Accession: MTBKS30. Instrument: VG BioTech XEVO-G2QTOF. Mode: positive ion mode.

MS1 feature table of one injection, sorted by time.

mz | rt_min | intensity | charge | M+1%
558.084 | 12.54 | 2.2e2 | - | -
198.145 | 12.54 | 1.8e2 | - | -
171.157 | 12.54 | 1.7e2 | - | -
365.178 | 12.54 | 1.7e2 | - | -
226.183 | 12.55 | 1.7e2 | - | -
129.113 | 12.55 | 1.6e2 | - | -
422.305 | 12.55 | 1.3e2 | - | -
200.127 | 12.56 | 3.6e2 | - | -
354.403 | 12.56 | 2.3e2 | - | -
234.965 | 12.57 | 4.3e2 | - | -
236.145 | 12.57 | 2.8e2 | - | -
527.239 | 12.57 | 1.3e2 | - | -
240.161 | 12.59 | 2.3e2 | - | -
236.968 | 12.59 | 2.1e2 | - | -
89.503 | 12.59 | 1.2e2 | - | -
130.158 | 12.60 | 4.6e2 | - | -
146.981 | 12.60 | 4.3e2 | - | -
200.163 | 12.61 | 3.2e2 | - | -
353.207 | 12.61 | 2.1e2 | - | -
235.179 | 12.61 | 1.8e2 | - | -
235.136 | 12.61 | 1.2e2 | - | -
112.088 | 12.62 | 2.0e2 | - | -
110.522 | 12.62 | 1.6e2 | - | -
251.186 | 12.62 | 1.3e2 | - | -
129.065 | 12.62 | 1.3e2 | - | -
136.020 | 12.62 | 1.2e2 | - | -
231.098 | 12.63 | 2.0e2 | - | -
189.963 | 12.63 | 1.3e2 | - | -
185.132 | 12.64 | 1.2e2 | - | -
111.090 | 12.68 | 2.0e2 | - | -
140.105 | 12.68 | 1.5e2 | - | -
279.095 | 12.68 | 1.5e2 | - | -
207.160 | 12.68 | 1.4e2 | - | -
70.064 | 12.69 | 2.3e2 | - | -
368.191 | 12.69 | 1.4e2 | - | -
365.178 | 12.70 | 1.9e2 | - | -
353.211 | 12.70 | 1.7e2 | - | -
122.924 | 12.70 | 1.5e2 | - | -
335.197 | 12.71 | 2.7e2 | - | -
184.982 | 12.71 | 2.3e2 | - | -
153.135 | 12.71 | 2.1e2 | - | -
381.160 | 12.71 | 1.7e2 | - | -
565.145 | 12.71 | 1.3e2 | - | -
129.111 | 12.73 | 3.7e2 | - | -
525.216 | 12.73 | 3.3e2 | 1 | 38
100.075 | 12.73 | 1.3e2 | - | -
171.147 | 12.74 | 2.8e2 | - | -
158.117 | 12.76 | 4.7e2 | - | -
70.064 | 12.76 | 2.3e2 | - | -
187.128 | 12.76 | 1.6e2 | - | -
279.098 | 12.76 | 1.2e2 | - | -
224.989 | 12.77 | 4.5e2 | - | -
112.092 | 12.77 | 1.2e2 | - | -
91.005 | 12.81 | 3.1e2 | - | -
181.995 | 12.81 | 1.9e2 | - | -
143.977 | 12.81 | 1.7e2 | - | -
145.954 | 12.82 | 4.2e2 | - | -
99.512 | 12.82 | 3.4e2 | - | -
158.986 | 12.82 | 3.4e2 | - | -
132.532 | 12.82 | 3.0e2 | - | -
91.009 | 12.82 | 2.8e2 | - | -
137.964 | 12.82 | 2.7e2 | - | -
148.062 | 12.82 | 2.5e2 | - | -
109.521 | 12.82 | 2.3e2 | - | -
163.037 | 12.83 | 3.1e2 | - | -
154.971 | 12.83 | 2.5e2 | - | -
153.961 | 12.83 | 1.6e2 | - | -
92.002 | 12.83 | 1.2e2 | - | -
178.990 | 12.84 | 3.8e2 | - | -
128.953 | 12.84 | 1.9e2 | - | -
252.459 | 12.84 | 1.8e2 | - | -
170.965 | 12.84 | 1.5e2 | - | -
142.126 | 12.85 | 1.5e2 | - | -
169.083 | 12.85 | 1.3e2 | - | -
140.952 | 12.86 | 2.9e2 | - | -
196.992 | 12.86 | 2.2e2 | - | -
149.987 | 12.87 | 3.4e2 | - | -
183.966 | 12.87 | 1.4e2 | - | -
178.993 | 12.88 | 2.8e2 | - | -
130.967 | 12.88 | 1.6e2 | - | -
196.997 | 12.88 | 1.5e2 | - | -
130.010 | 12.88 | 1.5e2 | - | -
158.003 | 12.88 | 2.5e2 | - | -
151.979 | 12.88 | 1.9e2 | - | -
166.985 | 12.88 | 1.3e2 | - | -
193.008 | 12.88 | 1.3e2 | - | -
176.953 | 12.89 | 3.0e2 | - | -
110.522 | 12.89 | 2.1e2 | - | -
144.984 | 12.89 | 1.4e2 | - | -
146.983 | 12.90 | 1.4e2 | - | -
253.908 | 12.91 | 2.6e2 | - | -
161.980 | 12.91 | 1.5e2 | - | -
353.835 | 12.91 | 2.4e2 | - | -
201.974 | 12.91 | 1.7e2 | - | -
258.912 | 12.92 | 2.1e2 | - | -
286.907 | 12.92 | 2.1e2 | - | -
190.958 | 12.92 | 1.4e2 | - | -
283.917 | 12.92 | 1.2e2 | - | -
356.833 | 12.92 | 1.2e2 | - | -
125.963 | 12.92 | 2.4e2 | - | -
249.909 | 12.92 | 2.1e2 | - | -
256.916 | 12.93 | 4.7e2 | - | -
160.982 | 12.93 | 3.7e2 | - | -
341.808 | 12.93 | 3.3e2 | - | -
354.834 | 12.93 | 1.6e2 | - | -
140.466 | 12.93 | 1.2e2 | - | -
255.914 | 12.93 | 1.7e2 | - | -
239.885 | 12.93 | 1.6e2 | - | -
91.506 | 12.93 | 1.5e2 | - | -
146.980 | 12.96 | 1.7e2 | - | -
144.981 | 12.97 | 2.9e2 | - | -
109.021 | 12.97 | 2.6e2 | - | -
186.978 | 12.97 | 2.0e2 | - | -
141.982 | 12.97 | 1.9e2 | - | -
234.944 | 12.97 | 1.6e2 | - | -
98.512 | 12.98 | 3.7e2 | - | -
274.857 | 12.98 | 1.7e2 | - | -
111.986 | 12.98 | 1.7e2 | - | -
254.911 | 12.99 | 2.2e2 | - | -
137.987 | 12.99 | 1.6e2 | - | -
172.954 | 12.99 | 1.5e2 | - | -
155.989 | 12.99 | 1.5e2 | - | -
156.967 | 13.00 | 2.0e2 | - | -
125.967 | 13.00 | 1.7e2 | - | -
158.007 | 13.00 | 1.2e2 | - | -
172.000 | 13.01 | 1.9e2 | - | -
90.006 | 13.01 | 1.8e2 | - | -
110.520 | 13.02 | 4.8e2 | - | -
167.996 | 13.02 | 2.3e2 | - | -
147.974 | 13.02 | 1.6e2 | - | -
159.960 | 13.03 | 1.7e2 | - | -
68.990 | 13.03 | 1.4e2 | - | -
140.960 | 13.03 | 1.2e2 | - | -
154.969 | 13.04 | 2.6e2 | - | -
149.989 | 13.04 | 2.6e2 | - | -
193.925 | 13.04 | 1.7e2 | - | -
147.969 | 13.07 | 1.2e2 | - | -
111.967 | 13.07 | 1.2e2 | - | -
183.988 | 13.10 | 2.7e2 | - | -
303.887 | 13.10 | 1.5e2 | - | -
137.983 | 13.10 | 1.3e2 | - | -
186.988 | 13.10 | 1.3e2 | - | -
149.954 | 13.11 | 1.2e2 | - | -
180.989 | 13.12 | 2.7e2 | - | -
156.965 | 13.12 | 2.4e2 | - | -
110.519 | 13.13 | 3.1e2 | - | -
126.973 | 13.13 | 2.9e2 | - | -
111.982 | 13.13 | 2.1e2 | - | -
258.883 | 13.13 | 1.9e2 | - | -
112.955 | 13.15 | 1.2e2 | - | -
193.929 | 13.16 | 2.3e2 | - | -
219.925 | 13.16 | 1.5e2 | - | -
140.993 | 13.16 | 1.3e2 | - | -
109.023 | 13.16 | 1.3e2 | - | -
199.988 | 13.17 | 3.6e2 | - | -
154.966 | 13.17 | 3.4e2 | - | -
234.948 | 13.17 | 2.3e2 | - | -
114.969 | 13.19 | 1.6e2 | - | -
195.998 | 13.19 | 1.5e2 | - | -
210.933 | 13.19 | 1.2e2 | - | -
159.964 | 13.20 | 4.6e2 | - | -
156.966 | 13.20 | 3.0e2 | - | -
145.954 | 13.20 | 1.6e2 | - | -
187.956 | 13.24 | 1.6e2 | - | -
131.965 | 13.24 | 1.5e2 | - | -
142.958 | 13.25 | 2.7e2 | - | -
90.009 | 13.25 | 1.4e2 | - | -
126.970 | 13.25 | 1.3e2 | - | -
180.987 | 13.25 | 1.9e2 | - | -
98.513 | 13.26 | 1.3e2 | - | -
199.986 | 13.27 | 2.9e2 | - | -
140.994 | 13.28 | 2.0e2 | - | -
114.966 | 13.28 | 1.7e2 | - | -
128.970 | 13.29 | 2.2e2 | - | -
131.970 | 13.29 | 1.5e2 | - | -
159.958 | 13.31 | 3.2e2 | - | -
96.962 | 13.31 | 2.5e2 | - | -
139.966 | 13.31 | 1.9e2 | - | -
193.933 | 13.31 | 1.5e2 | - | -
172.958 | 13.31 | 1.2e2 | - | -
184.963 | 13.32 | 1.3e2 | - | -
154.967 | 13.33 | 3.7e2 | - | -
182.964 | 13.33 | 2.9e2 | - | -
131.967 | 13.34 | 1.4e2 | - | -
149.932 | 13.34 | 1.3e2 | - | -
153.126 | 13.34 | 1.3e2 | - | -
258.885 | 13.37 | 2.6e2 | - | -
169.967 | 13.37 | 2.1e2 | 2 | 24
163.938 | 13.37 | 1.4e2 | - | -
202.954 | 13.38 | 2.2e2 | - | -
183.982 | 13.38 | 1.3e2 | - | -
97.971 | 13.39 | 2.1e2 | - | -
114.968 | 13.41 | 1.8e2 | - | -
193.928 | 13.41 | 1.6e2 | - | -
182.961 | 13.42 | 2.9e2 | - | -
96.959 | 13.42 | 2.4e2 | - | -
158.002 | 13.42 | 1.2e2 | - | -
199.991 | 13.43 | 1.9e2 | - | -
202.951 | 13.45 | 1.7e2 | - | -
128.972 | 13.45 | 2.0e2 | - | -
